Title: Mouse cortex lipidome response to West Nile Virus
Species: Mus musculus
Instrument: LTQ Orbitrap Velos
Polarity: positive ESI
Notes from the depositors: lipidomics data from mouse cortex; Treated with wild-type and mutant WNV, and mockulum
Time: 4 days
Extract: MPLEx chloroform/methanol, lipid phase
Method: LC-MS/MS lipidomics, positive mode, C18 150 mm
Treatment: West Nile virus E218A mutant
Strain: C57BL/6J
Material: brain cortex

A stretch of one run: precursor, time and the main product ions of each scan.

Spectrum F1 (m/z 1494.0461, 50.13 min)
|mz|relative abundance|
|---:|---:|
|445.4920|108|
|607.9459|117|
|706.6216|1000|
|707.6960|326|
|727.4991|144|
|758.5288|169|
|784.5732|111|
|786.3472|192|
|788.7220|597|
|893.5718|123|
|1358.3359|142|
|1451.8254|167|
|1457.7960|174|
|1475.9586|460|

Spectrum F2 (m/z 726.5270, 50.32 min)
|mz|relative abundance|
|---:|---:|
|184.1487|50|
|261.3182|42|
|321.2144|47|
|561.3940|135|
|628.5079|125|
|663.6869|52|
|666.6201|473|
|667.7740|65|
|681.5378|1000|
|698.5099|58|
|707.7781|76|
|708.4000|61|

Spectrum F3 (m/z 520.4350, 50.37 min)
|mz|relative abundance|
|---:|---:|
|264.3062|973|
|450.0663|132|
|490.5804|322|
|502.4804|1000|
|511.2908|217|

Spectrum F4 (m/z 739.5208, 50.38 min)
|mz|relative abundance|
|---:|---:|
|326.2352|324|
|339.6795|246|
|384.2778|446|
|410.3782|442|
|411.5002|350|
|417.0164|507|
|472.4213|270|
|475.4199|309|
|558.7701|515|
|559.7614|324|
|643.3761|269|
|695.6820|1000|
|721.0039|506|
|722.2073|326|

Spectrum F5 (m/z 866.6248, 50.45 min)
|mz|relative abundance|
|---:|---:|
|603.6135|202|
|652.5803|51|
|663.5989|50|
|680.6869|85|
|681.5603|250|
|743.5588|50|
|761.6038|47|
|806.7136|84|
|807.6396|123|
|808.6010|1000|
|848.5896|382|
|849.5781|77|

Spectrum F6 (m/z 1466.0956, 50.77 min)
|mz|relative abundance|
|---:|---:|
|732.6788|751|
|733.6353|1000|
|734.6010|457|
|746.6167|105|
|747.6212|147|
|748.6156|66|
|916.6582|83|

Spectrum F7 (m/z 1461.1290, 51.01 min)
|mz|relative abundance|
|---:|---:|
|729.6096|659|
|730.5651|65|
|731.8865|84|
|732.5825|728|
|743.6306|40|
|746.5978|98|
|912.6892|42|
|914.9507|84|
|915.6368|1000|

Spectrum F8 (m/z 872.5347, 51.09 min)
|mz|relative abundance|
|---:|---:|
|102.0548|52|
|120.9659|461|
|124.0367|169|
|222.0134|1000|
|673.5153|82|

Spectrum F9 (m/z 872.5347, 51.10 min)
|mz|relative abundance|
|---:|---:|
|221.9746|720|
|588.1915|68|
|651.6097|129|
|673.5388|936|
|674.8887|49|
|771.4606|1000|
|772.5669|54|
|785.5343|63|
|854.4937|42|

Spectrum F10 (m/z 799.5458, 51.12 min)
|mz|relative abundance|
|---:|---:|
|120.9658|702|
|184.0727|1000|
|185.0767|105|
|195.0024|654|
|197.0066|102|
|222.0134|612|
|302.9683|83|
|339.2892|464|
|341.3042|663|
|367.3255|96|
|443.1631|86|
|459.2465|236|
|461.2616|308|
|651.5076|132|

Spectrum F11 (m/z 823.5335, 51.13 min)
|mz|relative abundance|
|---:|---:|
|195.0025|1000|
|196.0059|143|
|197.0065|115|
|629.5399|87|
|651.5220|224|

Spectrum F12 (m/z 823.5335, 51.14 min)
|mz|relative abundance|
|---:|---:|
|194.9446|54|
|629.6396|93|
|649.5713|137|
|650.5438|161|
|651.5414|1000|

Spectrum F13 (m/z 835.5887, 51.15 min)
|mz|relative abundance|
|---:|---:|
|184.0849|1000|
|185.1115|303|
|186.1633|449|
|187.0795|112|
|207.9827|72|
|570.3200|132|
|649.5902|206|
|650.5980|655|
|737.6302|291|
|748.5480|236|
|749.5477|47|

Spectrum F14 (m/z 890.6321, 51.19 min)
|mz|relative abundance|
|---:|---:|
|314.0566|101|
|623.4385|92|
|671.4843|439|
|704.8871|91|
|705.6392|264|
|707.4366|1000|
|708.5096|89|
|753.4078|121|
|789.3599|96|
|792.7692|96|
|813.1696|86|
|831.4331|860|
|832.7592|87|
|872.5195|380|

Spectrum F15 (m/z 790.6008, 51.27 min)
|mz|relative abundance|
|---:|---:|
|183.9862|604|
|411.2498|50|
|450.3444|60|
|524.3440|96|
|526.5646|50|
|605.6885|213|
|628.3868|62|
|649.6107|688|
|650.5699|344|
|651.6118|82|
|653.6588|138|
|692.6650|1000|
|747.3496|87|
|772.5447|70|

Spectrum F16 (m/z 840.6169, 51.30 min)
|mz|relative abundance|
|---:|---:|
|94.8715|70|
|184.0731|917|
|207.0529|75|
|208.0018|89|
|218.0577|129|
|333.2110|58|
|562.1027|60|
|574.1277|58|
|605.4979|61|
|619.6478|66|
|655.5523|181|
|657.3834|1000|
|709.4948|66|
|752.3318|72|

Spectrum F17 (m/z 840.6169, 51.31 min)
|mz|relative abundance|
|---:|---:|
|184.0862|42|
|653.6663|258|
|654.6858|161|
|655.6195|1000|
|657.4379|400|
|658.4849|113|
|699.6543|72|
|700.5780|53|
|703.4626|43|
|742.7831|119|
|781.5272|396|
|782.6029|145|

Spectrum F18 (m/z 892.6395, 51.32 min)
|mz|relative abundance|
|---:|---:|
|385.1893|54|
|521.3773|42|
|564.3939|89|
|707.5636|250|
|708.5306|46|
|709.4683|128|
|794.5565|48|
|805.5730|115|
|832.4122|41|
|833.6055|270|
|834.6301|1000|
|874.6742|74|

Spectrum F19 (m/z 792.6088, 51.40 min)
|mz|relative abundance|
|---:|---:|
|185.0992|97|
|227.1255|115|
|465.3782|292|
|493.3658|243|
|509.2744|756|
|623.5980|1000|
|651.5881|141|
|652.6977|268|
|670.7030|200|
|694.5437|203|
|705.6272|247|
|749.4655|253|
|764.3809|114|
|774.5300|202|

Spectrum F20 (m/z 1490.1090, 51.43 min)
|mz|relative abundance|
|---:|---:|
|732.5581|916|
|746.5613|135|
|758.5720|1000|
|772.5769|128|
|915.5890|54|
|941.6415|69|
|1431.0839|47|

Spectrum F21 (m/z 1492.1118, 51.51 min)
|mz|relative abundance|
|---:|---:|
|731.8125|76|
|732.6305|383|
|733.7534|805|
|734.5538|101|
|746.7120|135|
|758.6441|1000|
|759.6108|599|
|760.5862|266|
|772.9081|87|
|773.7836|105|
|916.6030|222|
|1432.1074|151|
|1433.0795|82|
|1475.8334|73|

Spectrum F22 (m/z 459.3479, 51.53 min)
|mz|relative abundance|
|---:|---:|
|137.9836|50|
|170.0876|83|
|206.1039|388|
|374.4540|183|
|376.2469|567|
|377.2611|66|
|413.7560|134|
|442.3768|1000|

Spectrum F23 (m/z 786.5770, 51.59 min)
|mz|relative abundance|
|---:|---:|
|124.9995|76|
|184.0729|1000|
|185.0767|427|
|186.0773|426|
|187.0806|87|

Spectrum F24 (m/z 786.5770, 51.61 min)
|mz|relative abundance|
|---:|---:|
|184.0222|1000|
|184.9628|362|
|186.0514|418|
|187.0141|69|
|548.4451|60|
|645.7568|86|
|649.4177|50|

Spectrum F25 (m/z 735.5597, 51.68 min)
|mz|relative abundance|
|---:|---:|
|184.0730|1000|
|185.0767|323|
|186.0774|223|

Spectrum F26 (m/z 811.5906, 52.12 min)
|mz|relative abundance|
|---:|---:|
|184.0730|1000|
|185.0766|308|
|186.0773|213|

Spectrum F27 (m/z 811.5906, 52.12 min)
|mz|relative abundance|
|---:|---:|
|184.0026|1000|
|184.9622|424|
|186.0040|286|
|713.4454|248|

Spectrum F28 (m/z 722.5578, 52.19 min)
|mz|relative abundance|
|---:|---:|
|183.9840|1000|
|185.1326|245|
|186.0403|95|
|465.9749|58|
|624.6581|185|

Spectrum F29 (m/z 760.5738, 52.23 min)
|mz|relative abundance|
|---:|---:|
|184.0806|1000|
|185.0780|344|
|186.0706|156|
|502.4565|70|
|662.6853|80|

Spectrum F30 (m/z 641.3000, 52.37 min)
|mz|relative abundance|
|---:|---:|
|255.3204|41|
|267.3044|588|
|283.2680|335|
|311.3574|120|
|339.9370|248|
|355.3939|147|
|623.0758|107|
|624.2680|1000|

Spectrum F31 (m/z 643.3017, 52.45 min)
|mz|relative abundance|
|---:|---:|
|267.2138|336|
|268.2406|139|
|269.2836|120|
|340.1051|98|
|342.0303|120|
|625.6817|181|
|626.3856|1000|

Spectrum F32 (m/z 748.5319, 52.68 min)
|mz|relative abundance|
|---:|---:|
|183.9968|1000|
|185.0675|317|
|388.2703|84|
|623.6215|168|
|624.5552|207|

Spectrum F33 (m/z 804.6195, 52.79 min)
|mz|relative abundance|
|---:|---:|
|184.1734|204|
|392.2577|88|
|447.3926|73|
|524.5017|137|
|663.6548|221|
|706.6545|115|
|720.4259|64|
|745.5494|1000|
|761.3137|123|

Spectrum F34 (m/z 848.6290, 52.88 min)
|mz|relative abundance|
|---:|---:|
|184.0444|220|
|246.1354|288|
|344.9820|192|
|592.3683|904|
|595.7872|264|
|707.7023|1000|
|708.6211|238|
|725.1429|267|
|782.5095|113|
|805.4822|681|
|831.0861|157|

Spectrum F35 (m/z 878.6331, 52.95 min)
|mz|relative abundance|
|---:|---:|
|183.8279|366|
|299.8215|269|
|408.4534|504|
|506.4651|335|
|538.2367|587|
|623.5795|294|
|690.4825|1000|
|744.0673|554|
|776.4137|574|
|780.5367|772|
|781.6425|461|
|822.9194|633|
|834.4659|488|
|835.7358|539|

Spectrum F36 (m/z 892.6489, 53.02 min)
|mz|relative abundance|
|---:|---:|
|530.6735|44|
|564.3116|81|
|707.5820|220|
|708.4142|53|
|709.4203|1000|
|750.5476|42|
|805.4817|131|
|833.3859|660|
|834.2770|111|
|874.6417|79|

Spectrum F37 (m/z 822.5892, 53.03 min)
|mz|relative abundance|
|---:|---:|
|184.0250|1000|
|185.0212|237|
|186.0752|98|
|637.6927|46|
|763.5519|139|

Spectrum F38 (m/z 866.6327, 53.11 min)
|mz|relative abundance|
|---:|---:|
|184.0014|54|
|364.3387|40|
|442.3209|41|
|478.5328|69|
|528.3525|48|
|681.6591|57|
|702.3531|44|
|725.5049|1000|
|768.8104|93|
|779.8165|46|
|784.5796|197|
|807.2815|296|

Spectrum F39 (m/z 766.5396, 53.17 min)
|mz|relative abundance|
|---:|---:|
|262.2557|22|
|585.8326|38|
|586.6400|109|
|599.6600|19|
|603.9033|21|
|625.5950|341|
|710.6859|40|
|766.5422|1000|

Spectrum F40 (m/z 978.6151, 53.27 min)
|mz|relative abundance|
|---:|---:|
|228.9899|182|
|269.2372|260|
|376.3435|381|
|558.9407|299|
|625.4933|196|
|627.7089|269|
|671.1060|172|
|713.2261|172|
|761.7932|288|
|784.6875|580|
|920.8024|233|
|934.6335|203|
|946.7291|285|
|960.7463|1000|

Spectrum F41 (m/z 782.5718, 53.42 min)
|mz|relative abundance|
|---:|---:|
|183.9673|1000|
|602.6395|168|

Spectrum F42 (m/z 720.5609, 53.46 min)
|mz|relative abundance|
|---:|---:|
|183.9601|1000|
|184.9594|137|
|185.9896|71|
|379.1871|52|
|464.4547|56|
|605.5543|43|

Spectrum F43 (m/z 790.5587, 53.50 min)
|mz|relative abundance|
|---:|---:|
|262.2707|286|
|264.2806|92|
|442.3733|57|
|610.5580|1000|
|612.6406|143|
|628.7039|430|
|647.5912|62|
|649.6168|192|
|692.2330|48|
|747.4724|118|

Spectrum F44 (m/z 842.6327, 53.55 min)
|mz|relative abundance|
|---:|---:|
|183.9669|68|
|576.2454|53|
|635.4924|64|
|655.6229|184|
|656.6331|409|
|657.6765|1000|
|659.3833|174|
|701.5964|404|
|743.6249|52|
|745.5487|141|
|755.4846|119|
|766.5646|82|
|783.6615|498|
|784.7499|107|

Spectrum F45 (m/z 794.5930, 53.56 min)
|mz|relative abundance|
|---:|---:|
|184.0264|1000|
|185.1535|177|
|186.0443|84|
|602.4933|46|
|611.6896|87|
|614.6523|524|
|616.7725|73|
|632.6381|269|
|651.6744|43|
|653.5915|103|
|735.6178|663|
|776.6584|75|

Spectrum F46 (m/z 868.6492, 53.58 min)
|mz|relative abundance|
|---:|---:|
|528.3604|194|
|584.4980|208|
|602.4567|346|
|649.6660|152|
|683.6395|171|
|685.8907|135|
|725.9315|136|
|727.6772|1000|
|782.6151|165|
|808.7937|175|
|809.7739|378|
|832.4818|240|
|850.5354|180|
|864.3956|119|

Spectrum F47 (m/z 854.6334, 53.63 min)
|mz|relative abundance|
|---:|---:|
|184.0665|160|
|245.9516|333|
|361.3849|252|
|627.7014|175|
|713.7061|1000|
|714.5587|395|
|756.4807|336|
|767.5092|313|
|777.6075|336|
|788.4971|919|
|796.7363|862|
|798.0436|646|
|835.9857|642|
|836.8649|383|

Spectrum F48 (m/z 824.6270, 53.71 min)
|mz|relative abundance|
|---:|---:|
|272.1618|470|
|440.3030|696|
|445.4406|251|
|542.1838|248|
|547.3600|343|
|599.9227|217|
|644.6935|443|
|661.4452|636|
|726.3247|560|
|768.5780|1000|
|795.3853|291|
|806.7771|442|

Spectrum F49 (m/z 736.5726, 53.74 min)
|mz|relative abundance|
|---:|---:|
|184.0728|1000|
|185.0765|229|
|186.0772|110|

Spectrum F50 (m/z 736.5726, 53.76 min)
|mz|relative abundance|
|---:|---:|
|184.0058|1000|
|185.0798|162|
|736.5812|248|

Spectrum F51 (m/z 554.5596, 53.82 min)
|mz|relative abundance|
|---:|---:|
|254.2588|973|
|353.4353|256|
|414.4759|372|
|457.3869|579|
|498.4672|1000|
|499.3255|562|
|521.4534|192|
|536.5431|598|

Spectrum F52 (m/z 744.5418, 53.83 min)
|mz|relative abundance|
|---:|---:|
|183.9721|836|
|184.8018|68|
|463.3313|44|
|546.7219|59|
|575.6945|46|
|582.6443|72|
|601.6030|46|
|602.5608|517|
|603.5538|1000|
|645.5723|231|
|646.6819|58|
|709.1051|55|
|725.6294|142|
|726.7006|98|

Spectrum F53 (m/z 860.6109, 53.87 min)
|mz|relative abundance|
|---:|---:|
|183.9911|1000|
|207.9669|92|
|526.4642|48|
|574.4119|42|
|653.4917|107|
|674.6335|46|
|675.5587|549|
|762.5873|81|
|773.6803|336|

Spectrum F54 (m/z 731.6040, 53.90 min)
|mz|relative abundance|
|---:|---:|
|159.0265|62|
|184.0553|157|
|291.3653|79|
|311.2477|41|
|416.1464|57|
|420.3251|99|
|422.4790|43|
|463.2296|46|
|467.8603|88|
|576.9993|31|
|687.7678|63|
|713.8329|36|
|731.5970|1000|

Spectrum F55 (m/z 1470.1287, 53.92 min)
|mz|relative abundance|
|---:|---:|
|734.7209|911|
|735.5942|1000|
|736.5199|282|
|748.6228|133|
|749.6100|168|
|750.6206|46|
|917.6160|43|
|918.6440|75|
|1410.1337|41|

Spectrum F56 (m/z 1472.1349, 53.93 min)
|mz|relative abundance|
|---:|---:|
|124.9996|42|
|184.0730|1000|
|185.0766|215|
|186.0773|116|

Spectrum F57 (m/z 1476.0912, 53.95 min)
|mz|relative abundance|
|---:|---:|
|734.6886|1000|
|735.7590|104|
|737.7560|78|
|738.7104|247|
|739.6881|122|
|740.6079|112|
|742.5928|995|
|748.6238|152|
|756.6846|128|
|925.7552|78|
|1416.9645|41|

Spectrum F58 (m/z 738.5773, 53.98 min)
|mz|relative abundance|
|---:|---:|
|184.0729|1000|
|185.0766|425|
|186.0773|462|
|187.0807|109|

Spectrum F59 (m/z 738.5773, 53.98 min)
|mz|relative abundance|
|---:|---:|
|183.9624|1000|
|184.9954|439|
|185.9638|453|
|187.0610|94|

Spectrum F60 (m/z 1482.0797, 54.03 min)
|mz|relative abundance|
|---:|---:|
|734.6012|1000|
|735.5897|104|
|736.6046|100|
|744.4332|87|
|746.4701|206|
|747.5871|449|
|748.5718|152|
|749.6135|134|
|750.6954|81|
|761.7516|79|
|985.7438|229|
|987.3524|141|
|1113.3544|219|
|1114.6100|557|

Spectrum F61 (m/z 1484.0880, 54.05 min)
|mz|relative abundance|
|---:|---:|
|733.5468|83|
|734.7616|1000|
|735.7035|659|
|736.8218|354|
|748.9117|509|
|749.8522|517|
|750.6554|670|
|753.5717|398|
|763.8029|107|
|764.5646|104|
|835.2361|121|
|930.9353|114|
|1468.0967|214|
|1471.0909|85|

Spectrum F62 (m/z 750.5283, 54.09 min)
|mz|relative abundance|
|---:|---:|
|184.0987|113|
|197.9922|79|
|364.3582|495|
|365.3060|1000|
|366.3242|690|
|385.3460|376|
|386.4636|43|
|387.3026|386|
|439.4684|77|
|509.5536|76|
|662.2859|63|
|731.5132|113|
|732.7452|332|
|733.4418|57|

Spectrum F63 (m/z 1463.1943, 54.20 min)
|mz|relative abundance|
|---:|---:|
|731.6117|1000|
|732.6527|620|
|745.6924|51|
|914.6409|655|
|915.6953|442|

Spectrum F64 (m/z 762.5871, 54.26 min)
|mz|relative abundance|
|---:|---:|
|183.9740|1000|
|184.9668|311|
|185.9544|123|

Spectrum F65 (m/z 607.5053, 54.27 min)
|mz|relative abundance|
|---:|---:|
|135.1764|85|
|173.1887|141|
|211.2313|148|
|219.1739|60|
|233.2128|299|
|261.2568|83|
|277.0696|116|
|279.2645|1000|
|293.2625|160|
|325.3499|95|
|331.3528|132|
|497.3445|90|
|551.6669|77|
|554.9496|119|

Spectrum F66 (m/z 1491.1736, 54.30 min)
|mz|relative abundance|
|---:|---:|
|731.5740|497|
|756.6125|42|
|760.5684|673|
|774.6350|46|
|943.6437|1000|

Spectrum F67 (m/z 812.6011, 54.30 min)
|mz|relative abundance|
|---:|---:|
|184.0067|1000|
|185.0726|235|
|186.1311|131|

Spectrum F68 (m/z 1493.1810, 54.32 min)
|mz|relative abundance|
|---:|---:|
|731.6396|389|
|732.6436|431|
|733.6598|135|
|760.6118|569|
|761.5953|640|
|762.5554|188|
|774.7191|84|
|775.6774|70|
|943.6879|654|
|944.7133|1000|
|945.7146|325|

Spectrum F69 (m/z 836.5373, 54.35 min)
|mz|relative abundance|
|---:|---:|
|184.0716|219|
|184.8408|54|
|227.1964|166|
|651.6173|1000|
|738.6493|313|
|753.2706|61|

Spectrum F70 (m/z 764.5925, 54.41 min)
|mz|relative abundance|
|---:|---:|
|183.9762|1000|
|184.9575|434|
|186.0299|477|
|187.0137|65|
|188.0762|44|
|623.5748|159|

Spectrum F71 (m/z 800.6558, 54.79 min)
|mz|relative abundance|
|---:|---:|
|108.9371|60|
|123.0921|64|
|148.8584|57|
|162.9532|58|
|164.9530|113|
|184.0728|1000|
|185.0762|228|
|198.0883|541|
|382.2728|56|
|384.4576|60|
|422.6893|58|
|659.5198|59|
|688.4925|56|
|741.4614|68|

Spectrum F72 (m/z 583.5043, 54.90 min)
|mz|relative abundance|
|---:|---:|
|133.0939|277|
|187.0836|443|
|221.1849|462|
|225.1361|563|
|231.1571|411|
|267.1901|723|
|283.3076|255|
|357.3730|172|
|381.2605|678|
|443.3441|291|
|509.7756|214|
|547.4772|709|
|553.7571|660|
|565.5068|1000|

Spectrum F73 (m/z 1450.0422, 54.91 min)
|mz|relative abundance|
|---:|---:|
|361.2778|55|
|364.1653|299|
|365.1953|144|
|583.6182|56|
|584.6635|105|
|585.6844|111|
|724.5385|522|
|725.5679|1000|
|726.6417|353|
|947.6991|284|
|948.9034|155|

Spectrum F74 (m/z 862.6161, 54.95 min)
|mz|relative abundance|
|---:|---:|
|184.0695|1000|
|185.1880|216|
|186.0059|73|
|208.0522|55|
|552.5183|267|
|602.8718|105|
|620.6890|120|
|651.6810|127|
|656.8520|182|
|776.7722|75|
|844.7712|50|

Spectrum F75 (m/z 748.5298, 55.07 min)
|mz|relative abundance|
|---:|---:|
|183.9906|243|
|364.3887|58|
|386.2937|78|
|387.2668|65|
|481.6707|60|
|482.4077|87|
|606.6249|211|
|624.7665|111|
|625.6889|310|
|703.5088|130|
|704.6112|1000|
|705.6780|177|

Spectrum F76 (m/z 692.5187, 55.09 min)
|mz|relative abundance|
|---:|---:|
|295.2090|54|
|353.1568|46|
|551.5537|1000|
|692.5269|802|

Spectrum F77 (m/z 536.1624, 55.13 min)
|mz|relative abundance|
|---:|---:|
|149.0447|572|
|167.0552|148|
|221.0841|132|
|223.0633|109|
|225.0426|43|
|239.0946|65|
|281.0508|729|
|299.0613|1000|
|326.9650|50|
|341.0173|100|
|344.9760|247|
|359.0281|174|
|415.0360|458|

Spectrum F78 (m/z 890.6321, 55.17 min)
|mz|relative abundance|
|---:|---:|
|292.1367|50|
|651.6002|91|
|655.7754|50|
|705.6910|394|
|749.7399|197|
|808.6740|1000|
|847.6304|201|
|872.7395|88|

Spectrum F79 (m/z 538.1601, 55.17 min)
|mz|relative abundance|
|---:|---:|
|149.0445|1000|
|151.0411|282|
|167.0550|231|
|221.0837|140|
|281.0504|660|
|282.0509|282|
|283.0474|736|
|299.0608|831|
|300.0615|369|
|301.0580|976|
|344.9747|147|
|346.9730|396|
|361.0248|213|
|417.0334|668|

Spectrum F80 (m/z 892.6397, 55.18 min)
|mz|relative abundance|
|---:|---:|
|92.9395|42|
|145.9044|43|
|184.0730|134|
|200.9025|42|
|248.9844|50|
|276.8380|44|
|332.0506|41|
|345.3780|40|
|400.3787|49|
|563.0569|44|
|685.9666|44|
|709.4311|1000|
|710.4346|209|
|799.1860|42|

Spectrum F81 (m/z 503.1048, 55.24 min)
|mz|relative abundance|
|---:|---:|
|149.0444|1000|
|167.0548|249|
|221.0836|210|
|239.0941|86|
|281.0502|487|
|299.0608|609|
|326.9648|92|
|341.0166|93|
|344.9753|471|
|359.0274|160|
|415.0352|179|

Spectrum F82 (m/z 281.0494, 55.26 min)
|mz|relative abundance|
|---:|---:|
|265.0191|199|
|266.9982|54|
|281.0504|1000|

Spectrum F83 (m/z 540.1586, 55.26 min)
|mz|relative abundance|
|---:|---:|
|149.0445|671|
|151.0412|478|
|281.0509|188|
|283.0476|734|
|284.0482|254|
|285.0447|270|
|299.0610|268|
|300.0616|277|
|301.0580|1000|
|302.0587|314|
|303.0556|417|
|346.9730|203|
|417.0336|224|
|419.0314|633|

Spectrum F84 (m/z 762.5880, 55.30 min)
|mz|relative abundance|
|---:|---:|
|184.0482|1000|
|185.0520|231|
|185.9787|42|
|385.0715|122|

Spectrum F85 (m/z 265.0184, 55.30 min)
|mz|relative abundance|
|---:|---:|
|95.0853|10|
|96.0807|7|
|97.1013|8|
|107.0853|7|
|109.1008|14|
|121.1007|10|
|135.1170|9|
|222.9748|9|
|223.9782|8|
|247.2415|7|
|248.9887|22|
|249.9961|8|
|254.9622|15|
|265.0194|1000|

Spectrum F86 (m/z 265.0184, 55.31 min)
|mz|relative abundance|
|---:|---:|
|95.1228|63|
|99.1012|49|
|111.0118|142|
|123.1278|68|
|151.1511|244|
|177.1355|77|
|191.1466|81|
|247.2513|1000|

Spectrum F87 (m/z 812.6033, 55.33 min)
|mz|relative abundance|
|---:|---:|
|183.9927|1000|
|185.0035|267|
|185.9811|106|

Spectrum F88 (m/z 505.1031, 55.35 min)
|mz|relative abundance|
|---:|---:|
|149.0444|1000|
|150.0428|105|
|151.0414|279|
|167.0552|221|
|221.0841|83|
|281.0507|190|
|282.0540|74|
|283.0476|220|
|299.0611|295|
|300.0616|128|
|301.0580|338|
|344.9751|92|
|345.9757|82|
|346.9734|344|

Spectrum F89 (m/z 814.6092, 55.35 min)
|mz|relative abundance|
|---:|---:|
|184.0730|1000|
|185.0766|400|
|186.0773|395|
|187.0807|86|

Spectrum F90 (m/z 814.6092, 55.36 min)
|mz|relative abundance|
|---:|---:|
|183.9818|1000|
|185.0851|520|
|186.0802|577|
|187.0493|103|
|528.7549|54|
|629.6104|56|
|771.5045|150|

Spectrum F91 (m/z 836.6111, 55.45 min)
|mz|relative abundance|
|---:|---:|
|184.0612|1000|
|544.3919|66|
|550.7919|94|
|650.8850|42|
|717.7921|208|
|738.5460|72|
|776.6475|118|
|810.1112|124|
